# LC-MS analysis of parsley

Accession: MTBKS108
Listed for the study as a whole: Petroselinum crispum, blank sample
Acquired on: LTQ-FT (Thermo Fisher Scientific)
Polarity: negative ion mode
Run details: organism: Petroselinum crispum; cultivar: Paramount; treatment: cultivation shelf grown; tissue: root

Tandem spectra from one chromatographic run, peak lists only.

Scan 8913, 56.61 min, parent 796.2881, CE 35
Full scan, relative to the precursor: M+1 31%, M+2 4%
323.1114:152
375.1668:374
376.1829:265
377.3260:118
453.2434:103
486.1841:392
487.2023:404
488.3110:134
504.2665:966
505.2490:999
506.3417:317
538.2565:165
539.2233:224
668.3339:130
745.4025:241
763.3858:237
779.2708:648
780.2404:346

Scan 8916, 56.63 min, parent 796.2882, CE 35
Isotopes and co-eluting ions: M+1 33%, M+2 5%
254.1745:54
288.0684:63
306.0916:115
323.1954:84
375.2477:412
408.1871:51
442.2370:67
452.1907:129
468.0867:67
470.2530:89
486.2112:383
504.2832:999
520.2149:82
538.2979:155
667.4175:119
744.2820:141
762.3039:184
778.3409:438

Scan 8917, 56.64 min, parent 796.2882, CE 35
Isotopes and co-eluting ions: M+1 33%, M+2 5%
323.1422:87
341.0677:60
375.1665:384
376.1896:77
452.1877:90
470.2269:66
486.2213:386
487.3007:72
504.1860:999
505.1979:262
538.1840:208
667.2966:78
744.3428:129
745.3180:101
762.2918:179
763.3120:60
778.2322:348
779.3314:198

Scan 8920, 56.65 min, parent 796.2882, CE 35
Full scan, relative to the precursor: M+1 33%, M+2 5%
375.1903:384
376.1467:232
377.2150:129
486.1339:320
487.2335:319
488.1938:201
504.2460:999
505.2336:883
506.2793:382
538.2884:166
539.2089:185
540.3290:127
668.4578:150
745.3255:248
746.4130:177
763.3801:253
779.2812:660
780.3063:429

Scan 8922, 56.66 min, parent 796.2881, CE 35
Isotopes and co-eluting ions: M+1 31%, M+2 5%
254.0764:52
288.0176:71
323.1923:76
375.1855:459
408.2242:59
417.1636:57
434.1716:67
442.1804:68
452.1290:96
470.2019:121
486.2880:364
504.2336:999
538.2618:211
667.2885:97
700.3954:59
744.3566:177
762.3758:176
778.3370:415

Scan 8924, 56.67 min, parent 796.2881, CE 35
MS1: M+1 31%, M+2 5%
288.0939:92
323.1442:108
375.1767:422
442.2051:96
452.2545:125
470.3314:158
486.2479:380
487.2414:144
504.2334:999
505.2088:419
538.2265:204
667.2537:93
744.3113:180
745.3134:150
762.2767:188
763.3222:142
778.2776:398
779.3178:357

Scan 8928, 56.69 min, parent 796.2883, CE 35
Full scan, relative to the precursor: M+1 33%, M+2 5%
254.1058:80
323.1223:75
341.1765:52
375.1660:296
383.2525:48
408.2510:51
442.2805:61
452.1574:82
468.1513:56
470.2047:81
486.1530:397
504.1987:999
520.2004:65
538.2233:207
667.3663:78
744.2924:170
762.3317:179
778.3491:372

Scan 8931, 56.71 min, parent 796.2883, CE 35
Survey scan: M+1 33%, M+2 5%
288.0889:68
306.1728:67
323.1301:92
375.2104:328
452.2340:104
470.2089:71
486.2249:407
487.3096:95
504.2048:999
505.3177:217
520.2355:79
538.3240:201
667.3427:139
744.2808:146
762.3450:170
763.3756:87
778.2720:389
779.3712:208

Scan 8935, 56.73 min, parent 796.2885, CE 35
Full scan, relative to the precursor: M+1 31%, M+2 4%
288.0959:50
306.0568:49
323.1343:108
341.1106:51
375.2858:328
408.2275:52
442.1841:71
452.1782:102
470.2526:94
486.1823:407
504.2159:999
520.1682:64
538.2020:208
667.3856:116
700.3132:68
744.2473:124
762.2569:152
778.3705:402

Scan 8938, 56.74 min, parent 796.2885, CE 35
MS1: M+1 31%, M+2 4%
288.0474:81
323.2636:108
375.1629:310
376.2099:85
452.2859:126
470.2004:93
486.2365:377
487.3063:121
504.1989:999
505.3281:335
538.2353:247
539.2616:83
667.3790:119
744.3684:126
762.3760:164
763.4636:78
778.2580:392
779.3126:268

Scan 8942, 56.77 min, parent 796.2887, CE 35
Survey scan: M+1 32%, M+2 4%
254.1120:58
288.1200:60
306.0689:66
323.2680:102
341.1125:52
375.2747:340
383.1479:50
408.3080:68
442.3786:54
452.1997:141
470.3244:127
486.1995:348
504.2447:999
538.2225:201
667.2675:170
744.3007:150
762.4085:167
778.2668:565

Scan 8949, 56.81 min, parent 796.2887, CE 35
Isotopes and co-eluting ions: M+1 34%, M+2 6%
254.0150:88
306.2023:69
323.1946:88
375.1705:340
390.3340:59
442.3073:67
452.2842:107
468.2313:66
470.2620:102
486.1718:513
504.2177:999
520.1288:69
538.3065:218
667.2635:146
734.3750:59
744.2473:139
762.3376:190
778.2773:543

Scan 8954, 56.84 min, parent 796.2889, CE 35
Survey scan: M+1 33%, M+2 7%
254.1797:64
288.1655:77
323.1596:86
375.1633:257
408.2729:61
417.3041:67
442.1624:88
452.1347:114
470.3311:91
486.2484:369
504.3013:999
520.1578:62
538.2648:172
667.3922:178
734.3534:86
744.3331:162
762.2953:182
778.2902:729

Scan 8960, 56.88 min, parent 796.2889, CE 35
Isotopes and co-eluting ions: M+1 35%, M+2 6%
254.1478:106
306.1877:62
323.2182:108
375.1939:235
408.2753:56
417.2507:72
442.2351:104
452.2540:138
470.2635:116
486.1762:370
504.3126:859
520.1976:74
538.2578:190
667.2966:195
734.2989:112
744.3091:90
762.3358:161
778.2780:999

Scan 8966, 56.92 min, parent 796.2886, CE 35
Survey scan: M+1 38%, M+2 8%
254.0487:67
323.2028:66
375.2885:189
417.1832:75
442.1946:81
452.3074:109
470.2883:90
486.2371:303
504.2577:844
520.3071:54
538.1847:215
667.3314:141
734.3491:126
744.4173:108
752.3941:77
760.2844:61
762.2672:190
778.2897:999

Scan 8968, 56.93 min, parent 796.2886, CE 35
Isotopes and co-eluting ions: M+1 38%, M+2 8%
254.1967:124
375.2089:361
417.0106:120
452.1587:125
470.3256:122
486.1945:384
487.2100:189
504.2334:888
505.2386:307
538.3432:195
539.3060:93
667.2667:183
668.3271:99
744.3599:89
762.3257:127
763.4070:115
778.2732:787
779.2943:999

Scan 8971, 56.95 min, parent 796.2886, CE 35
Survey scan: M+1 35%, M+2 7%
306.0940:58
323.1981:58
375.2284:204
417.2380:88
442.2852:71
452.2708:106
470.2655:97
486.2109:344
504.2014:818
520.2779:68
538.2488:188
667.2211:112
734.3423:84
744.3005:102
752.3041:53
760.1898:58
762.4072:65
778.2476:999

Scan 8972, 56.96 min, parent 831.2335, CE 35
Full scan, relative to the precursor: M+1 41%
786.7418:72
787.3762:999

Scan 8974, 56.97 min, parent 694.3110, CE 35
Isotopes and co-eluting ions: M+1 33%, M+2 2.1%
254.0973:177
272.0892:241
386.3014:41
387.3608:42
418.3428:57
421.3586:236
455.3964:48
462.3528:159
487.3322:46
531.3499:419
565.2880:999
650.2182:44
676.2425:255

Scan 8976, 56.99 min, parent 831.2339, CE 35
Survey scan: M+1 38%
787.2643:999

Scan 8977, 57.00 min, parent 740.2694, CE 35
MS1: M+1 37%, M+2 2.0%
564.2653:191
622.4000:41
640.3450:45
662.3161:139
686.4228:52
692.4132:80
704.3122:513
722.2251:999

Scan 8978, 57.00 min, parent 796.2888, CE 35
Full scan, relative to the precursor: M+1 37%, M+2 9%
254.0113:96
288.2592:90
375.2667:197
417.1407:90
442.2586:100
452.2927:113
470.1813:79
486.2681:426
504.2592:999
523.1257:112
524.3116:107
538.2471:201
667.4338:208
734.3813:68
744.2557:121
752.3835:106
762.3859:163
778.3005:916

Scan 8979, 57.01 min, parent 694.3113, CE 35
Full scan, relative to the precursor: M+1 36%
254.1446:154
272.1656:275
421.2999:199
462.1570:161
531.3917:373
565.3486:999
676.2322:251

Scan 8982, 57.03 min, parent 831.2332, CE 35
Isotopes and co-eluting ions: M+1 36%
787.2620:999

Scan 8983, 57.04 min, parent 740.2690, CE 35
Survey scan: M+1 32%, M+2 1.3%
564.3806:178
640.4739:58
662.3738:143
686.3500:51
692.3517:82
704.4050:525
722.2459:999

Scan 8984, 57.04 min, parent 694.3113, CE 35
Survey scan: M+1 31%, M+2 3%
254.0657:171
272.1809:261
418.4066:48
421.2965:229
462.2481:159
487.3932:61
531.3520:381
565.2505:999
676.2541:313

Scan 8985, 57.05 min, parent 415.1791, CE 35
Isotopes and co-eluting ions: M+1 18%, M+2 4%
136.0171:310
136.9602:895
148.9917:189
167.0976:150
217.2346:711
219.2089:713
221.1903:678
251.1551:469
257.2247:658
259.2534:217
261.3264:673
269.0437:348
275.1854:109
277.2675:102
279.2614:86
291.1621:999
309.2391:665
397.2960:355

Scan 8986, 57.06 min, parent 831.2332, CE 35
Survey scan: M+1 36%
655.5060:40
787.2683:360
788.2599:999

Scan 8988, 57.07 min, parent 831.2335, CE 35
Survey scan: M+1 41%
787.2492:999

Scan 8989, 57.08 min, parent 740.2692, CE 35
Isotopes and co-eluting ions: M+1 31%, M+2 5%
564.2617:186
640.3814:48
662.4160:151
686.3378:44
692.3549:88
704.3688:552
722.2480:999
